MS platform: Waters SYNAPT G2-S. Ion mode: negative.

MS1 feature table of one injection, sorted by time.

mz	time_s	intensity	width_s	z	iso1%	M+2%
327.103	202	8.4e2	20	-	-	-
205.048	202	6.4e2	32	-	-	-
157.086	202	5.6e2	17	-	-	-
168.989	202	3.3e2	52	-	-	-
317.029	206	2.7e3	17	-	-	-
489.131	206	2.6e3	25	-	-	-
285.003	206	2.2e3	20	-	-	-
289.035	206	1.9e3	17	-	-	-
415.093	206	1.8e3	17	-	-	-
435.085	206	1.3e3	33	-	-	-
217.143	206	1.2e3	25	-	-	-
405.112	206	1.1e3	12	-	-	-
346.127	206	1.1e3	20	-	-	-
259.116	206	9.4e2	28	-	-	-
507.136	206	8.1e2	28	-	-	-
315.051	206	7.5e2	37	-	-	-
357.114	206	6.7e2	28	-	-	-
447.083	206	5.3e2	20	-	-	-
293.097	206	5.2e2	73	-	-	-
181.086	206	3.5e2	69	-	-	-
509.155	206	3.4e2	32	-	-	-
246.036	206	3.3e2	57	-	-	-
249.075	209	2.4e3	15	-	-	-
185.117	209	1.6e3	20	-	-	-
287.147	209	1.5e3	25	-	-	-
341.119	209	1.3e3	20	-	-	-
405.168	209	1.1e3	37	-	-	-
183.101	209	1.0e3	20	-	-	-
433.107	209	1.0e3	25	-	-	-
315.013	209	9.7e2	17	-	-	-
329.119	209	9.6e2	44	-	-	-
227.089	209	9.3e2	69	-	-	-
215.127	209	8.8e2	20	-	-	-
193.085	209	8.3e2	24	-	-	-
407.184	209	8.2e2	53	-	-	-
309.128	209	8.1e2	24	-	-	-
423.122	209	7.8e2	65	-	-	-
555.232	209	6.1e2	28	-	-	-
251.089	209	5.9e2	105	-	-	-
473.096	209	5.9e2	45	-	-	-
497.119	209	4.7e2	24	-	-	-
167.071	214	2.2e3	25	-	-	-
425.136	214	1.7e3	20	1	16	-
271.026	214	1.2e3	32	-	-	-
291.083	214	1.0e3	28	-	-	-
151.076	214	9.9e2	17	-	-	-
429.206	214	9.9e2	28	-	-	-
162.022	214	6.9e2	21	-	-	-
332.111	214	5.3e2	28	-	-	-
253.142	214	4.5e2	28	-	-	-
283.115	218	1.9e3	17	-	-	-
253.106	218	1.8e3	57	-	-	-
521.191	218	1.2e3	24	-	-	-
431.146	218	1.1e3	28	-	-	-
217.048	218	9.5e2	37	-	-	-
179.070	218	8.6e2	25	-	-	-
331.080	218	8.4e2	25	-	-	-
321.093	218	6.9e2	48	-	-	-
233.080	218	6.6e2	90	-	-	-
314.193	218	5.7e2	44	-	-	-
475.111	218	5.5e2	37	-	-	-
247.096	218	5.3e2	60	-	-	-
325.033	218	4.7e2	28	-	-	-
495.140	218	4.3e2	65	-	-	-
451.114	222	2.5e3	17	-	-	-
385.145	222	1.7e3	20	-	-	-
313.034	222	1.6e3	62	-	-	-
275.049	222	1.5e3	20	-	-	-
269.136	222	1.4e3	20	-	-	-
268.026	222	1.3e3	20	-	-	-
163.075	222	9.9e2	25	-	-	-
465.130	222	6.9e2	52	-	-	-
445.101	222	4.8e2	20	-	-	-
247.025	222	4.6e2	37	-	-	-
289.882	222	3.4e2	88	-	-	-
335.107	222	2.8e2	37	-	-	-
347.165	226	2.1e3	17	-	-	-
506.214	226	7.8e2	24	-	-	-
809.381	226	6.9e2	15	-	-	-
134.037	226	6.3e2	40	-	-	-
399.070	226	3.7e2	17	-	-	-
407.091	231	1.0e3	24	-	-	-
387.103	231	9.0e2	24	-	-	-
267.083	231	6.7e2	28	-	-	-
415.152	231	5.7e2	72	-	-	-
449.138	231	3.1e2	37	-	-	-
265.104	234	2.2e3	28	-	-	-
171.102	234	1.6e3	28	-	-	-
137.060	234	1.2e3	15	-	-	-
403.058	234	9.7e2	32	-	-	-
419.149	234	6.0e2	37	-	-	-
254.914	234	3.9e2	52	-	-	-
511.129	234	3.0e2	28	-	-	-
389.079	238	2.2e3	28	-	-	-
381.113	238	2.1e3	15	-	-	-
253.103	238	1.8e3	24	-	-	-
271.152	238	1.5e3	15	-	-	-
199.132	238	1.1e3	17	-	-	-
205.087	238	1.0e3	28	-	-	-
403.095	238	9.9e2	52	-	-	-
415.059	238	9.6e2	20	-	-	-
327.050	238	9.3e2	24	-	-	-
515.200	238	8.6e2	17	-	-	-
363.101	238	6.0e2	40	-	-	-
283.115	242	2.6e3	13	-	-	-
159.102	242	2.5e3	73	-	-	-
333.060	242	1.5e3	13	-	-	-
461.148	242	1.4e3	21	-	-	-
467.109	242	1.1e3	25	-	-	-
239.127	242	8.0e2	21	-	-	-
291.087	242	4.1e2	37	-	-	-
610.170	242	4.0e2	17	-	-	-
157.014	242	3.4e2	65	-	-	-
247.153	246	2.3e3	40	-	-	-
399.159	246	2.1e3	20	-	-	-
419.090	246	1.3e3	25	-	-	-
475.113	246	1.2e3	13	-	-	-
289.163	246	8.9e2	25	-	-	-
297.130	246	7.8e2	45	-	-	-
196.096	246	7.3e2	24	-	-	-
189.112	246	6.3e2	24	-	-	-
479.109	251	2.6e3	17	-	-	-
359.129	251	2.1e3	20	-	-	-
245.137	251	1.1e3	20	-	-	-
261.073	251	7.8e2	53	-	-	-
519.176	251	7.6e2	28	-	-	-
323.109	251	6.7e2	41	-	-	-
281.099	251	6.1e2	25	-	-	-
427.119	251	4.9e2	37	-	-	-
187.132	251	3.1e2	28	-	-	-
397.108	254	2.6e3	17	-	-	-
149.060	254	2.4e3	13	-	-	-
201.022	254	1.4e3	44	-	-	-
183.101	254	1.2e3	48	-	-	-
343.098	254	9.1e2	28	-	-	-
519.138	254	7.3e2	28	-	-	-
401.177	254	5.7e2	28	-	-	-
333.092	254	2.8e2	68	-	-	-
287.147	259	1.8e3	24	-	-	-
193.085	259	1.7e3	17	-	-	-
309.129	259	7.5e2	48	-	-	-
435.180	259	6.2e2	37	-	-	-
443.087	259	6.2e2	68	-	-	-
263.089	262	2.4e3	20	-	-	-
130.966	262	1.6e3	175	-	-	-
121.029	262	1.0e3	33	-	-	-
197.117	262	9.9e2	33	-	-	-
316.119	262	5.4e2	41	-	-	-
821.384	262	4.1e2	20	-	-	-
341.029	266	2.5e3	20	-	-	-
481.236	266	2.2e3	20	-	-	-
375.160	266	2.1e3	20	-	-	-
411.121	266	1.6e3	40	-	-	-
363.011	266	6.8e2	16	-	-	-
243.877	266	3.0e2	37	-	-	-
473.194	266	2.8e2	37	-	-	-
279.083	271	2.7e3	17	-	-	-
242.995	271	2.7e3	28	-	-	-
447.179	271	2.0e3	17	-	-	-
203.128	271	1.9e3	23	-	-	-
271.025	271	1.4e3	17	-	-	-
321.152	271	1.4e3	28	-	-	-
528.109	271	1.3e3	15	-	-	-
443.146	271	1.2e3	28	-	-	-
540.202	271	1.1e3	15	-	-	-
539.239	271	1.0e3	41	1	36	-
435.123	271	9.7e2	20	-	-	-
483.143	271	9.2e2	25	-	-	-
217.086	271	6.8e2	17	-	-	-
163.039	271	6.2e2	20	-	-	-
213.112	271	5.9e2	57	-	-	-
505.125	271	5.2e2	37	-	-	-
358.219	271	3.9e2	25	-	-	-
749.326	271	3.2e2	40	-	-	-
433.200	274	2.0e3	20	-	-	-
399.124	274	1.8e3	23	-	-	-
411.196	274	1.3e3	25	-	-	-
471.177	274	1.1e3	25	-	-	-
235.059	274	1.1e3	25	-	-	-
353.083	274	9.6e2	20	-	-	-
313.162	274	5.1e2	25	-	-	-
431.059	274	5.0e2	17	-	-	-
219.062	279	2.5e3	24	-	-	-
441.133	279	1.6e3	20	1	35	-
445.165	279	1.1e3	40	-	-	-
407.127	279	1.0e3	17	-	-	-
395.127	279	9.8e2	32	-	-	-
277.104	279	4.5e2	21	-	-	-
265.104	282	2.4e3	25	-	-	-
203.070	282	1.8e3	25	-	-	-
445.181	282	1.6e3	25	-	-	-
225.112	282	1.2e3	28	-	-	-
339.140	282	1.1e3	13	-	-	-
475.151	282	5.6e2	21	-	-	-
209.116	282	5.0e2	20	-	-	-
315.178	282	3.1e2	37	-	-	-
493.130	282	2.8e2	33	-	-	-
417.169	282	2.5e2	28	-	-	-
231.064	282	2.4e2	53	-	-	-
389.139	287	2.4e3	20	-	-	-
